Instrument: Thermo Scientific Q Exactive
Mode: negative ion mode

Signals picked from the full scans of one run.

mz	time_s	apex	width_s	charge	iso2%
241.001	68	1.3e5	28	-	-
114.936	83	1.2e5	4	-	-
208.934	89	5.5e5	32	-	-
300.968	89	2.3e5	41	-	-
250.981	89	2.2e5	32	-	-
210.931	89	2.1e5	33	-	-
336.898	89	1.8e5	42	1	13
114.936	89	1.4e5	5	-	-
144.045	89	5.2e5	42	1	-
83.025	89	4.6e5	45	1	-
112.955	89	3.1e5	52	-	-
166.014	89	1.4e5	59	-	-
255.233	89	1.4e5	3	-	-
118.918	89	1.3e5	38	-	-
146.966	90	2.5e5	2	-	-
196.994	94	3.6e5	32	-	-
154.947	94	1.7e5	31	-	-
114.936	94	1.5e5	3	-	-
186.103	94	6.9e5	71	-	-
146.966	94	3.2e5	2	-	-
165.019	94	1.3e5	60	1	-
95.952	98	5.6e5	53	-	-
135.971	98	5.3e5	55	-	-
114.936	98	1.5e5	5	-	-
80.917	98	1.4e5	54	-	-
78.919	98	1.2e5	53	-	-
119.976	99	3.8e5	56	-	-
221.104	99	1.5e5	34	1	-
235.953	105	6.2e5	32	-	-
356.171	105	2.4e5	42	1	-
146.966	106	6.2e5	5	-	-
84.009	106	2.5e5	6	-	-
278.000	106	2.4e5	23	-	-
124.984	106	2.2e5	5	-	-
339.927	106	1.7e5	7	-	-
174.015	106	1.3e5	4	-	-
71.013	108	1.2e5	60	-	-
208.934	109	3.8e5	9	-	-
75.008	109	5.7e5	21	1	-
130.087	109	3.8e5	27	1	-
122.033	109	1.7e5	45	-	-
154.947	109	1.5e5	12	-	-
115.040	109	3.3e5	37	-	-
116.071	109	1.7e5	26	1	-
210.931	109	1.4e5	10	-	-
146.024	111	1.6e5	61	1	-
122.976	111	1.4e5	46	-	-
293.176	112	6.5e5	18	1	-
207.994	114	1.4e5	13	-	-
100.004	115	2.5e5	58	-	-
273.127	116	9.5e5	7	2	-
300.140	116	1.3e5	9	-	-
281.132	116	1.2e5	7	2	-
307.129	116	1.9e5	9	-	-
268.041	116	1.7e5	9	-	-
199.996	116	1.3e5	9	2	-
222.093	117	1.6e5	7	2	-
221.085	117	1.2e5	6	2	-
505.226	117	1.2e5	10	1	-
500.101	117	3.2e5	10	1	-
98.949	117	2.5e5	16	-	-
498.930	117	2.2e5	10	-	-
258.103	117	1.4e5	7	-	-
259.111	118	5.1e5	6	2	-
321.043	118	4.7e5	12	-	-
489.277	118	1.9e5	12	1	-
301.093	118	1.8e5	8	2	-
295.129	119	4.9e5	7	2	-
302.137	119	1.9e5	7	-	-
300.939	119	1.6e5	12	-	-
308.137	119	8.0e5	7	-	-
217.976	119	6.6e5	14	-	-
220.968	119	1.9e5	13	-	-
243.033	119	1.2e5	12	-	-
215.997	120	1.5e5	14	-	-
114.936	120	1.3e5	23	-	-
305.049	120	7.7e5	12	1	5
288.122	120	5.1e5	7	2	-
421.226	120	3.8e5	10	1	-
307.111	120	2.5e5	11	2	-
218.979	120	2.3e5	13	-	-
465.304	120	2.3e5	9	-	-
435.957	120	2.2e5	10	-	-
287.114	120	2.1e5	7	2	-
309.174	120	2.0e5	8	1	-
201.022	120	1.9e5	14	-	-
300.122	120	1.5e5	7	2	-
279.163	120	1.5e5	9	1	-
289.130	120	6.6e5	6	2	-
294.104	120	1.7e5	8	2	-
295.111	121	5.4e5	8	2	-
200.986	121	1.3e5	14	-	-
315.127	121	5.5e5	6	2	-
290.083	121	2.7e5	5	2	-
309.629	121	1.5e5	11	-	-
281.124	121	8.7e5	6	2	-
315.109	121	1.9e5	10	2	-
307.064	121	1.6e5	11	1	-
266.101	121	1.4e5	7	2	-
485.282	122	5.3e5	10	1	6
